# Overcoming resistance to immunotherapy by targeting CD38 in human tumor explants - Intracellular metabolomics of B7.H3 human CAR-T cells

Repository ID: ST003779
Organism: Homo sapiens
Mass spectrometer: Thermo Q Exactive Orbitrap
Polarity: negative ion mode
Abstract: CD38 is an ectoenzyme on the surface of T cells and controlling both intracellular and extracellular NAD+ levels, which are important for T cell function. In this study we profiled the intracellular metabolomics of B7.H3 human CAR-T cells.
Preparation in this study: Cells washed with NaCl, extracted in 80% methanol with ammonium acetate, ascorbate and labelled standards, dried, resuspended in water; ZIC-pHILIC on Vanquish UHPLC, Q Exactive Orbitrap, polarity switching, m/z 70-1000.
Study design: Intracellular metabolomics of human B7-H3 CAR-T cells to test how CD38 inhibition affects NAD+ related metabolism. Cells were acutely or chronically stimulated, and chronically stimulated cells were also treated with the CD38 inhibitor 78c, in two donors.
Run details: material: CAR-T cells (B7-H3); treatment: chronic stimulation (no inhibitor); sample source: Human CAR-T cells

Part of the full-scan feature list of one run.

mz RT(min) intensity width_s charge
294.903 17.85 1.2e8 24 1
268.923 17.85 9.6e7 25 1
440.859 17.85 8.2e7 22 1
347.885 17.85 8.0e7 21 -
188.939 17.85 7.2e7 28 -
612.797 17.85 5.6e7 21 1
506.831 17.85 4.8e7 22 1
824.726 17.85 3.1e7 19 1
546.823 17.85 2.9e7 22 1
312.913 17.85 2.8e7 24 1
718.762 17.85 2.6e7 18 1
184.967 17.85 2.4e7 31 1
140.978 17.85 2.2e7 11 -
206.949 17.85 2.0e7 28 1
632.793 17.85 1.8e7 18 -
930.690 17.85 1.6e7 21 -
144.975 17.85 1.2e7 26 -
771.745 17.85 1.1e7 17 -
80.012 17.85 1.0e7 17 1
202.952 17.85 1.0e7 28 -
791.741 17.85 9.7e6 18 1
368.383 17.85 7.1e6 19 2
348.387 17.85 7.0e6 21 -
844.724 17.85 6.3e6 17 1
526.827 17.85 5.4e6 18 1
767.415 17.85 3.3e6 11 -
686.278 17.85 2.8e6 19 2
758.755 17.85 2.7e6 21 -
970.684 17.85 2.3e6 16 -
367.881 17.87 7.5e7 21 1
100.985 17.87 5.8e7 19 1
559.814 17.87 1.7e7 21 1
738.757 17.87 1.3e7 18 1
579.810 17.87 9.9e6 19 -
314.899 17.87 9.4e6 21 -
453.849 17.87 8.7e6 18 1
877.709 17.87 6.7e6 17 1
652.789 17.87 5.2e6 21 1
897.705 17.87 5.0e6 18 1
484.849 17.87 4.8e6 23 -
480.852 17.87 4.4e6 21 -
613.299 17.87 3.9e6 17 2
789.405 17.87 3.2e6 18 -
838.059 17.87 2.9e6 13 -
950.688 17.87 2.8e6 18 1
739.259 17.87 2.6e6 14 2
864.719 17.87 2.4e6 18 -
295.404 17.87 2.0e6 18 -
580.311 17.87 1.8e6 19 -
696.773 17.89 2.4e6 14 -
873.380 17.89 2.2e6 18 -
228.943 17.89 1.8e6 28 -
134.973 17.89 1.7e6 26 -
190.954 17.89 1.6e6 26 -
336.900 17.93 3.5e6 24 -
162.967 17.93 1.6e6 11 -
94.980 17.95 9.9e6 7 -
96.988 17.97 6.5e6 31 -
162.953 17.97 1.8e6 19 -
94.980 18.14 1.1e7 14 -
408.854 18.14 2.3e6 10 1
375.868 18.14 1.8e6 10 1
522.805 18.16 1.9e6 10 1
456.833 18.18 3.1e6 12 -
355.872 18.18 1.9e6 10 1
310.877 18.20 8.6e6 12 1
350.869 18.20 6.8e6 13 1
416.841 18.20 5.9e6 12 1
244.905 18.22 1.3e7 13 1
95.985 18.22 1.6e6 6 -
204.913 18.24 1.1e7 14 1
178.934 18.24 7.8e6 15 -
138.941 18.28 3.8e6 15 1
182.931 18.28 3.3e6 15 1
366.843 18.28 2.3e6 15 1
432.815 18.28 2.1e6 14 1
260.879 18.30 3.9e6 15 1
326.851 18.30 3.0e6 16 1
220.887 18.34 5.2e6 15 1
139.975 18.34 3.7e6 18 -
116.959 18.36 9.0e6 19 1
95.985 18.36 2.4e6 15 -
160.949 18.38 3.6e6 18 1
94.980 18.48 1.2e7 11 -
94.980 18.64 1.1e7 12 -
94.980 18.82 1.2e7 16 -
94.980 19.14 1.2e7 28 -
94.980 19.85 1.2e7 16 -
